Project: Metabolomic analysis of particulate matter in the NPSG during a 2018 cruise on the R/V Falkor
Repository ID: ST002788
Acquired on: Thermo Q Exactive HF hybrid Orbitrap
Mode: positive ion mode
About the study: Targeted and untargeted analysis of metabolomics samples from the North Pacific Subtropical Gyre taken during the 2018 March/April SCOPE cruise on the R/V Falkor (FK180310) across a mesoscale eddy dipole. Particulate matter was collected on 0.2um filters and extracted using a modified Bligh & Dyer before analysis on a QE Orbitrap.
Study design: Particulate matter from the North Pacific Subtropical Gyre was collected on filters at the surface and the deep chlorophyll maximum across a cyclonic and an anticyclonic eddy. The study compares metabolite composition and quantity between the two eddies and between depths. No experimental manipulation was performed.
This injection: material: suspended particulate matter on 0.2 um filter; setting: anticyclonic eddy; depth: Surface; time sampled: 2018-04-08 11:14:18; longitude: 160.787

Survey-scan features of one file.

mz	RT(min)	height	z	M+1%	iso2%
221.957	8.90	3.8e4	-	-	-
128.071	8.90	3.3e4	-	-	-
174.087	8.91	6.9e4	-	-	-
95.049	8.91	5.2e4	-	-	-
95.546	8.91	4.7e4	-	-	-
220.118	8.91	3.6e4	-	-	-
280.264	8.91	3.0e4	-	-	-
122.547	8.93	5.8e4	-	-	-
602.017	8.93	4.7e4	-	-	-
364.197	8.93	3.1e4	-	-	-
147.100	8.96	1.7e5	-	-	-
115.557	8.96	3.4e4	-	-	-
189.124	8.98	9.0e4	-	-	-
600.020	8.98	6.7e4	-	-	-
217.963	8.98	6.2e4	-	-	-
654.073	8.98	5.9e4	-	-	-
548.066	8.98	5.6e4	-	-	-
236.987	8.98	4.8e4	-	-	-
196.067	8.98	4.8e4	-	-	-
249.185	8.98	3.8e4	-	-	-
140.082	8.99	2.2e5	-	-	-
70.066	8.99	1.9e5	-	-	-
69.045	8.99	1.7e5	-	-	-
129.066	8.99	1.7e5	-	-	-
230.047	8.99	1.2e5	-	-	-
72.081	8.99	1.0e5	-	-	-
141.066	8.99	9.8e4	-	-	-
148.097	8.99	9.6e4	-	-	-
84.056	8.99	6.3e4	-	-	-
105.091	8.99	6.1e4	-	-	-
187.144	8.99	5.6e4	-	-	-
90.061	8.99	5.5e4	-	-	-
247.166	8.99	5.4e4	-	-	-
156.102	8.99	5.1e4	-	-	-
96.081	8.99	5.1e4	-	-	-
194.070	8.99	5.0e4	-	-	-
267.159	8.99	4.7e4	-	-	-
237.149	8.99	4.4e4	-	-	-
157.939	8.99	4.1e4	-	-	-
330.138	9.01	5.2e4	-	-	-
101.978	9.02	3.3e4	-	-	-
83.536	9.02	3.0e4	-	-	-
192.123	9.04	2.3e5	-	-	-
556.554	9.04	4.2e4	-	-	-
156.033	9.05	7.2e4	-	-	-
725.050	9.05	4.0e4	-	-	-
101.079	9.05	3.8e4	-	-	-
136.105	9.05	3.1e4	-	-	-
191.074	9.08	1.9e5	-	-	-
553.558	9.08	1.2e5	-	-	-
558.051	9.08	8.7e4	-	-	-
599.022	9.08	5.6e4	-	-	-
161.096	9.08	3.0e4	-	-	-
452.045	9.10	1.6e5	-	-	-
115.123	9.10	1.5e5	-	-	-
763.023	9.10	5.8e4	-	-	-
873.573	9.10	5.7e4	-	-	-
722.052	9.10	5.4e4	-	-	-
525.558	9.10	5.3e4	-	-	-
346.039	9.10	4.9e4	-	-	-
139.098	9.10	3.8e4	-	-	-
136.022	9.10	3.7e4	-	-	-
817.076	9.10	3.6e4	-	-	-
151.075	9.10	3.6e4	-	-	-
168.102	9.10	3.4e4	-	-	-
376.233	9.10	3.2e4	-	-	-
311.549	9.11	1.9e5	-	-	-
604.065	9.11	1.7e5	-	-	-
471.557	9.11	1.0e5	-	-	-
394.048	9.11	1.0e5	-	-	-
175.108	9.11	9.1e4	-	-	-
869.080	9.11	5.3e4	-	-	-
173.092	9.11	3.3e4	-	-	-
420.550	9.13	2.1e5	-	-	-
337.051	9.13	1.9e5	-	-	-
341.045	9.13	1.7e5	-	-	-
708.074	9.13	1.2e5	-	-	-
416.557	9.13	1.1e5	-	-	-
247.058	9.13	7.6e4	-	-	-
314.544	9.13	7.2e4	-	-	-
390.054	9.13	7.0e4	-	-	-
759.029	9.13	4.6e4	-	-	-
302.196	9.13	4.6e4	-	-	-
524.560	9.13	3.6e4	-	-	-
286.045	9.13	3.5e4	-	-	-
289.041	9.14	1.9e5	-	-	-
449.049	9.14	1.1e5	-	-	-
711.570	9.14	1.0e5	-	-	-
502.052	9.14	6.0e4	-	-	-
167.070	9.14	5.3e4	-	-	-
606.561	9.14	4.3e4	-	-	-
365.550	9.16	2.0e5	-	-	-
122.072	9.16	1.7e5	-	-	-
397.045	9.16	1.4e5	-	-	-
392.051	9.16	1.3e5	-	-	-
715.565	9.16	1.2e5	-	-	-
500.054	9.16	9.3e4	-	-	-
470.558	9.16	6.4e4	-	-	-
148.061	9.16	6.3e4	-	-	-
421.549	9.17	1.2e5	1	42	-
443.058	9.17	1.2e5	-	-	-
183.161	9.17	6.3e4	-	-	-
308.170	9.17	3.8e4	-	-	-
549.065	9.19	1.6e5	-	-	-
366.549	9.19	1.5e5	-	-	-
472.556	9.19	1.2e5	-	-	-
313.546	9.19	1.2e5	-	-	-
116.107	9.19	1.1e5	-	-	-
60.082	9.19	7.3e4	-	-	-
875.570	9.19	5.3e4	-	-	-
739.568	9.19	4.4e4	-	-	-
475.551	9.19	4.3e4	-	-	-
199.181	9.19	3.6e4	-	-	-
609.057	9.21	2.4e5	-	-	-
603.066	9.21	2.2e5	-	-	-
608.059	9.21	2.2e5	-	-	-
664.058	9.21	1.5e5	-	-	-
232.044	9.21	1.4e5	-	-	-
100.113	9.21	8.9e4	-	-	-
821.070	9.21	8.1e4	-	-	-
526.557	9.21	5.8e4	-	-	-
95.546	9.21	5.4e4	-	-	-
143.118	9.21	5.1e4	-	-	-
199.014	9.21	4.0e4	-	-	-
291.038	9.21	3.6e4	-	-	-
90.092	9.22	1.1e5	-	-	-
823.066	9.22	4.4e4	-	-	-
339.345	9.22	3.9e4	-	-	-
180.038	9.22	3.4e4	-	-	-
348.202	9.22	3.2e4	-	-	-
224.128	9.22	3.1e4	-	-	-
225.207	9.22	2.8e4	-	-	-
184.145	9.24	1.6e5	-	-	-
310.550	9.24	1.1e5	-	-	-
554.557	9.24	1.0e5	-	-	-
363.553	9.24	9.6e4	-	-	-
367.547	9.24	8.0e4	-	-	-
161.063	9.24	7.8e4	-	-	-
474.553	9.24	6.0e4	-	-	-
73.035	9.24	5.5e4	-	-	-
661.062	9.24	4.1e4	-	-	-
656.070	9.25	2.1e5	-	-	-
557.053	9.25	1.9e5	-	-	-
723.052	9.25	1.8e5	-	-	-
505.048	9.25	1.6e5	-	-	-
103.051	9.25	1.6e5	-	-	-
713.567	9.25	1.4e5	-	-	-
714.566	9.25	1.3e5	-	-	-
870.080	9.25	1.3e5	-	-	-
172.144	9.25	1.2e5	-	-	-
877.070	9.25	1.2e5	1	63	36
473.554	9.25	1.0e5	-	-	-
140.107	9.25	9.6e4	-	-	-
819.072	9.25	8.3e4	-	-	-
760.028	9.25	7.6e4	1	72	83
86.097	9.25	7.1e4	-	-	-
555.555	9.25	6.8e4	-	-	-
601.019	9.25	6.4e4	-	-	-
872.575	9.25	5.7e4	-	-	-
579.561	9.25	5.1e4	-	-	-
507.046	9.25	4.8e4	-	-	-
141.102	9.25	3.1e4	-	-	-
725.049	9.25	3.0e4	-	-	-
417.555	9.27	2.2e5	-	-	-
871.078	9.27	2.0e5	-	-	-
110.060	9.27	1.7e5	-	-	-
712.568	9.27	1.6e5	-	-	-
552.560	9.27	1.3e5	-	-	-
131.118	9.27	1.1e5	-	-	-
144.113	9.27	1.1e5	-	-	-
611.054	9.27	8.7e4	-	-	-
498.057	9.27	7.5e4	-	-	-
716.562	9.27	7.2e4	1	51	-
610.056	9.27	6.6e4	-	-	-
134.118	9.27	5.8e4	-	-	-
550.562	9.27	4.7e4	-	-	-
399.042	9.27	3.2e4	-	-	-
126.103	9.28	2.2e5	-	-	-
312.547	9.28	1.8e5	-	-	-
364.552	9.28	1.8e5	-	-	-
170.140	9.28	1.4e5	-	-	-
71.038	9.28	1.3e5	-	-	-
79.022	9.28	1.1e5	-	-	-
85.077	9.28	9.2e4	-	-	-
234.041	9.28	8.5e4	-	-	-
91.543	9.28	7.0e4	-	-	-
153.114	9.28	6.8e4	-	-	-
200.139	9.28	6.2e4	-	-	-
121.089	9.28	5.6e4	-	-	-
710.571	9.28	5.5e4	-	-	-
135.092	9.28	5.3e4	-	-	-
158.129	9.28	5.2e4	-	-	-
170.129	9.28	5.1e4	-	-	-
527.556	9.28	5.1e4	-	-	-
221.957	9.28	5.1e4	-	-	-
343.042	9.28	4.8e4	-	-	-
95.048	9.28	4.2e4	-	-	-
227.280	9.28	4.1e4	-	-	-
133.968	9.28	4.1e4	-	-	-
113.071	9.28	3.9e4	-	-	-
